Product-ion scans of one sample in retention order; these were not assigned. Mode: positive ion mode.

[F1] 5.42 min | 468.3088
{[104.1094]=23; [125.0008]=9; [184.0712]=70; [211.2056]=5; [232.8501]=5; [249.0168]=6; [259.1114]=7; [281.8356]=6; [285.2399]=13; [468.3107]=100}

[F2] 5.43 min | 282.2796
{[85.0259]=10; [107.0860]=15; [111.1158]=14; [192.0073]=11; [223.1267]=11; [245.2213]=10; [253.1080]=11; [264.2723]=11; [265.2833]=14; [282.2809]=100}

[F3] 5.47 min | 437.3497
{[127.0374]=7; [140.0681]=5; [158.0935]=12; [299.2581]=6; [354.4278]=5; [378.3012]=8; [392.1710]=5; [420.3238]=7; [435.2576]=6; [437.3516]=100}

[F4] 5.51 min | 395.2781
{[85.0296]=22; [89.0078]=16; [292.1203]=15; [318.1409]=14; [362.0771]=22; [367.0846]=15; [370.4387]=15; [390.2193]=18; [393.1851]=15; [395.2782]=100}

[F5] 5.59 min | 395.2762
{[85.0276]=5; [96.0880]=2; [135.1192]=5; [173.9721]=2; [257.1418]=2; [293.0633]=2; [336.1364]=3; [349.0035]=4; [393.2880]=2; [395.2790]=100}

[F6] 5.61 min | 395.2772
{[152.0769]=4; [184.0705]=5; [240.9009]=4; [262.8573]=4; [267.8890]=5; [329.2028]=4; [337.2003]=4; [353.1983]=7; [393.7233]=5; [395.2763]=100}

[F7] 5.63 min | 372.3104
{[85.0274]=33; [95.0860]=6; [144.1006]=6; [310.1754]=5; [313.2457]=9; [349.0012]=7; [360.0034]=5; [370.2110]=9; [370.2987]=10; [372.3118]=100}

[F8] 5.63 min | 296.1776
{[81.0663]=14; [85.0283]=100; [112.0263]=33; [135.1211]=11; [144.0957]=11; [162.1153]=15; [223.0508]=16; [258.1465]=15; [275.1516]=41; [294.1959]=33}

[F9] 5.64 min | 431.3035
{[112.0279]=8; [203.1145]=9; [223.0475]=6; [275.1540]=14; [294.1962]=100; [294.6980]=31; [295.1953]=7; [303.2013]=8; [331.1768]=7; [349.1902]=6}

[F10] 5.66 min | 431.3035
{[149.0125]=7; [203.1120]=9; [223.0479]=7; [257.1423]=7; [275.1543]=15; [294.1959]=100; [294.6993]=29; [303.2002]=7; [331.1798]=10; [349.1911]=6}

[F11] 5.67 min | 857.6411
{[293.1778]=8; [311.1893]=44; [329.2012]=41; [330.2024]=9; [347.2109]=36; [348.2135]=8; [583.4244]=100; [584.4296]=38; [585.4024]=39; [586.4090]=13}

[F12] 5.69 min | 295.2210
{[79.0537]=15; [85.0267]=21; [131.0019]=17; [131.0863]=19; [144.1032]=19; [162.1135]=17; [237.2240]=14; [255.2323]=20; [275.1485]=20; [295.2237]=100}

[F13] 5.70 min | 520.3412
{[86.0963]=6; [125.0009]=3; [175.9828]=3; [184.0740]=100; [185.0732]=9; [337.2822]=3; [385.2969]=3; [487.3801]=3; [517.3243]=7; [520.3418]=61}

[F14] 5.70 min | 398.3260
{[133.0612]=13; [144.1043]=9; [309.1519]=11; [328.1555]=10; [329.1989]=13; [330.2094]=9; [337.2038]=12; [347.2048]=27; [396.3201]=17; [398.3280]=100}

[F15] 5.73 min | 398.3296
{[85.0273]=47; [113.9602]=9; [241.9615]=11; [257.2194]=16; [327.1421]=10; [337.2087]=9; [337.9892]=10; [366.9940]=11; [396.3229]=27; [398.3279]=100}

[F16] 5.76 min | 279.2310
{[81.0688]=15; [95.0860]=41; [109.0987]=24; [121.1029]=14; [123.1146]=29; [137.1310]=22; [151.1453]=13; [195.1329]=12; [261.2256]=28; [279.2326]=100}

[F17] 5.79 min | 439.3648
{[158.0948]=9; [175.1074]=9; [273.1130]=8; [293.0779]=9; [368.9295]=9; [416.2593]=7; [422.3398]=7; [435.5234]=7; [437.3534]=31; [439.3640]=100}

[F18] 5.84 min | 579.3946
{[293.2149]=5; [294.2175]=4; [309.1835]=7; [325.1543]=6; [327.1856]=52; [328.1872]=12; [345.1960]=100; [346.2006]=11; [459.6940]=4; [579.3951]=80}

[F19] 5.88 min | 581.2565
{[130.0157]=10; [156.0130]=37; [157.0154]=18; [279.2381]=12; [285.0239]=100; [286.0210]=18; [287.0184]=36; [563.2385]=19; [578.1473]=9; [581.2580]=37}

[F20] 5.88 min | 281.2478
{[81.0678]=60; [86.0940]=40; [93.0717]=78; [104.1058]=72; [184.0744]=88; [194.0014]=46; [220.2097]=41; [240.0980]=67; [272.1599]=50; [281.2451]=100}

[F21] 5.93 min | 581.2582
{[130.0151]=34; [186.0229]=17; [270.1174]=100; [271.1175]=15; [279.2322]=10; [372.2879]=8; [381.1189]=46; [382.1142]=8; [383.1085]=17; [452.2462]=16}

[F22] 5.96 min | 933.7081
{[319.1957]=10; [337.2060]=51; [338.2095]=10; [343.2228]=10; [355.2168]=89; [356.2194]=20; [373.2267]=7; [635.4571]=100; [636.4606]=37; [637.4618]=9}

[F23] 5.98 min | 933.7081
{[319.1953]=8; [337.2055]=47; [338.2090]=9; [343.2224]=12; [355.2161]=86; [356.2187]=16; [373.2254]=7; [635.4566]=100; [636.4603]=39; [637.4595]=9}

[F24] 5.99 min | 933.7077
{[261.1003]=6; [319.1960]=9; [337.2061]=45; [338.2087]=7; [355.2162]=85; [356.2191]=18; [373.2274]=6; [635.4562]=100; [636.4598]=37; [637.4615]=8}

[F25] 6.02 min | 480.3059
{[214.9288]=9; [229.8938]=11; [308.2973]=21; [337.2193]=11; [339.2896]=100; [340.2998]=27; [419.2536]=19; [438.0309]=11; [462.2912]=32; [480.3104]=58}

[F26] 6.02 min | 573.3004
{[155.0089]=9; [184.0742]=5; [313.2758]=100; [314.2830]=10; [315.2872]=6; [335.0798]=10; [428.7511]=6; [537.2944]=10; [555.2902]=13; [555.8415]=5}

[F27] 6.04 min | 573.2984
{[85.1000]=8; [155.0130]=15; [173.0185]=10; [313.2739]=100; [314.2742]=50; [322.0211]=9; [393.2406]=11; [401.3043]=9; [555.2935]=21; [570.3460]=10}

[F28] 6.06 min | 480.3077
{[142.0251]=6; [155.0094]=6; [216.0623]=13; [308.2929]=16; [339.2909]=100; [340.2922]=19; [419.2574]=7; [462.2986]=46; [478.2831]=6; [480.3109]=90}

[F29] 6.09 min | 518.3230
{[104.1060]=34; [146.9813]=7; [184.0726]=13; [313.2735]=7; [459.2495]=34; [460.2507]=7; [515.3149]=16; [515.8190]=12; [516.3173]=7; [518.3235]=100}

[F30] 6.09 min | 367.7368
{[104.1057]=23; [143.9958]=34; [184.0744]=54; [257.1412]=45; [268.1492]=25; [275.1539]=100; [277.1620]=74; [286.1674]=34; [297.1620]=25; [303.1498]=36}

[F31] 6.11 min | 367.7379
{[184.0733]=20; [210.9685]=9; [257.1432]=27; [275.1538]=100; [276.1592]=19; [277.1560]=48; [293.1674]=30; [297.1698]=9; [298.1685]=18; [321.1628]=9}

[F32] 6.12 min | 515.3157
{[86.0951]=12; [104.1067]=72; [146.9814]=15; [184.0721]=5; [313.2757]=18; [314.2794]=3; [459.2488]=100; [460.2526]=13; [478.3302]=5; [515.3169]=74}

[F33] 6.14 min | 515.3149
{[86.0964]=9; [104.1058]=72; [146.9822]=22; [184.0720]=8; [313.2735]=23; [415.7658]=6; [459.2480]=100; [460.2494]=12; [478.3325]=8; [515.3185]=93}

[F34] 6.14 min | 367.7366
{[135.9238]=22; [167.0440]=25; [184.0733]=58; [239.1330]=22; [268.1505]=31; [275.1509]=67; [276.8680]=27; [277.1568]=100; [321.1562]=23; [331.2137]=25}

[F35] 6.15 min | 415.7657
{[104.1056]=31; [184.0719]=24; [277.1515]=6; [335.1921]=15; [353.1985]=98; [354.2024]=22; [355.2080]=5; [371.2091]=26; [376.2177]=5; [415.7662]=100}

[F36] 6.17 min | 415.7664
{[104.1085]=16; [184.0748]=20; [335.1878]=18; [353.1469]=7; [353.2005]=100; [354.2037]=23; [355.1989]=7; [371.2108]=49; [372.2159]=7; [415.7683]=87}

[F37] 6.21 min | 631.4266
{[228.1296]=5; [319.1971]=6; [319.2294]=11; [335.1900]=42; [337.1075]=35; [353.2006]=84; [354.2018]=13; [371.2129]=100; [372.2182]=26; [631.4250]=85}

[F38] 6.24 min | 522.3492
{[104.1100]=9; [106.1078]=8; [146.9816]=7; [184.0739]=100; [220.9360]=6; [303.1866]=10; [460.2481]=15; [519.3215]=19; [520.3432]=9; [522.3542]=59}

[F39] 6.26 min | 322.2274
{[112.0276]=21; [121.0345]=6; [131.0009]=11; [149.0126]=11; [167.0212]=5; [217.1275]=57; [223.0495]=12; [285.1717]=6; [303.1848]=26; [322.2279]=100}

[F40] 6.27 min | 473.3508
{[112.0275]=19; [131.0015]=5; [217.1276]=14; [223.0490]=10; [285.1749]=5; [303.1839]=6; [322.2278]=100; [322.7298]=35; [323.2332]=9; [342.7405]=5}

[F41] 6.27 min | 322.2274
{[112.0286]=46; [121.0326]=8; [131.0021]=10; [149.0109]=8; [167.0255]=6; [217.1275]=59; [223.0483]=11; [285.1695]=7; [303.1856]=26; [322.2264]=100}

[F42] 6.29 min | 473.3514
{[85.1014]=10; [112.0262]=20; [217.1272]=13; [223.0459]=13; [303.1844]=17; [322.2287]=100; [322.7287]=39; [323.2336]=24; [339.2226]=10; [357.2330]=10}

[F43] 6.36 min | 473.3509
{[217.1266]=10; [223.0490]=6; [285.1746]=6; [303.1857]=17; [322.2274]=100; [322.7301]=34; [323.2310]=9; [331.2340]=6; [359.2104]=6; [473.3459]=6}

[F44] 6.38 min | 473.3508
{[223.0455]=6; [285.1747]=7; [303.1846]=16; [322.2283]=100; [322.7296]=37; [323.2314]=8; [331.2314]=5; [359.2100]=7; [377.2202]=5; [473.3484]=12}

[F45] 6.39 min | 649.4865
{[261.2246]=12; [303.1865]=12; [322.2328]=37; [345.2341]=32; [346.2714]=12; [347.2338]=100; [347.7358]=44; [498.3585]=51; [498.8604]=38; [508.5075]=11}

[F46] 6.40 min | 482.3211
{[86.0948]=9; [124.9993]=10; [162.1151]=9; [184.0729]=11; [281.2078]=7; [303.1827]=7; [339.2849]=10; [341.3037]=100; [342.3066]=15; [480.3441]=25}

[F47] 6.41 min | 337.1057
{[150.1031]=6; [209.0976]=7; [219.1214]=6; [233.1063]=6; [235.1107]=8; [318.2809]=7; [329.1055]=8; [335.2420]=8; [335.2729]=10; [337.1031]=100}

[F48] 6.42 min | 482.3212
{[95.0833]=7; [104.1080]=10; [117.0937]=6; [184.0674]=9; [286.2934]=6; [341.1944]=6; [341.3064]=100; [342.3055]=26; [345.2349]=7; [480.3426]=25}

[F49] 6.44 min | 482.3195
{[124.9997]=11; [310.3180]=9; [313.2789]=19; [321.1311]=9; [329.1966]=9; [335.2307]=14; [341.3037]=100; [342.3069]=19; [480.2783]=9; [480.3406]=46}

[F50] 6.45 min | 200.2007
{[83.0877]=3; [97.1011]=13; [111.1057]=3; [114.9716]=2; [155.9725]=2; [176.1040]=5; [176.9557]=2; [177.9567]=2; [186.9928]=3; [200.2021]=100}

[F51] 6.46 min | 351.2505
{[105.0149]=10; [123.1158]=8; [135.0499]=8; [149.0119]=8; [201.1329]=10; [220.1946]=8; [224.1382]=13; [312.1864]=11; [325.1438]=10; [351.2507]=100}

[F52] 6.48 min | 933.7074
{[337.2064]=15; [343.2228]=38; [355.2163]=53; [356.2192]=11; [373.2270]=32; [374.2296]=6; [635.4569]=100; [636.4597]=39; [637.4637]=9; [641.4722]=3}

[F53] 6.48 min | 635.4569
{[337.1037]=10; [337.2085]=24; [338.2096]=7; [343.2215]=6; [355.2169]=100; [356.2198]=21; [357.2137]=4; [373.2269]=63; [374.2272]=13; [635.4548]=68}

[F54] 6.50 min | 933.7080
{[337.2064]=16; [338.2087]=4; [343.2223]=39; [355.2165]=57; [356.2191]=11; [373.2271]=33; [374.2296]=6; [635.4570]=100; [636.4603]=39; [637.4629]=9}

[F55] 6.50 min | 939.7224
{[343.2226]=100; [344.2264]=20; [345.2294]=2; [355.2168]=2; [636.4588]=3; [637.4627]=4; [641.4731]=23; [642.4765]=8; [643.4803]=2}

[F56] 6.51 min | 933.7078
{[337.2046]=10; [343.2221]=33; [355.2165]=53; [356.2203]=9; [373.2267]=27; [374.2293]=5; [635.4564]=100; [636.4602]=39; [637.4625]=10; [641.4761]=4}

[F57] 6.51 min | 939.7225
{[343.2227]=100; [344.2260]=18; [345.2260]=2; [355.2155]=2; [635.4585]=3; [636.4568]=5; [637.4647]=5; [641.4716]=24; [642.4757]=8; [643.4833]=2}

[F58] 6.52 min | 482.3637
{[299.2629]=48; [318.2316]=100; [318.7358]=37; [321.2412]=17; [327.7370]=19; [333.2400]=21; [341.3037]=75; [355.2145]=63; [373.2284]=60; [374.2263]=20}

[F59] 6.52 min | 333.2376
{[85.0951]=29; [109.1025]=19; [195.1689]=18; [215.1311]=23; [237.2234]=28; [253.0984]=21; [298.6957]=17; [305.2080]=41; [311.1889]=100; [329.1836]=30}

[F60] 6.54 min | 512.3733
{[131.0032]=5; [184.0723]=5; [230.1354]=9; [311.1906]=20; [329.1989]=12; [348.2419]=100; [348.7435]=50; [349.2444]=14; [510.3562]=7; [512.3748]=7}

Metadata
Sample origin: Homo sapiens
Mass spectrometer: impact
Study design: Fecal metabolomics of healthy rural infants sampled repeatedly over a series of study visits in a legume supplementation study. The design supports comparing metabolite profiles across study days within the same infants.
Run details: material: feces; extract: ethanol-water (9:1); time: day 18; method: C18 reverse phase, ESI positive, Maxis Impact HD; clinical group: healthy
Study: Malawi Legume Study
Keywords: Stool, metabolomics
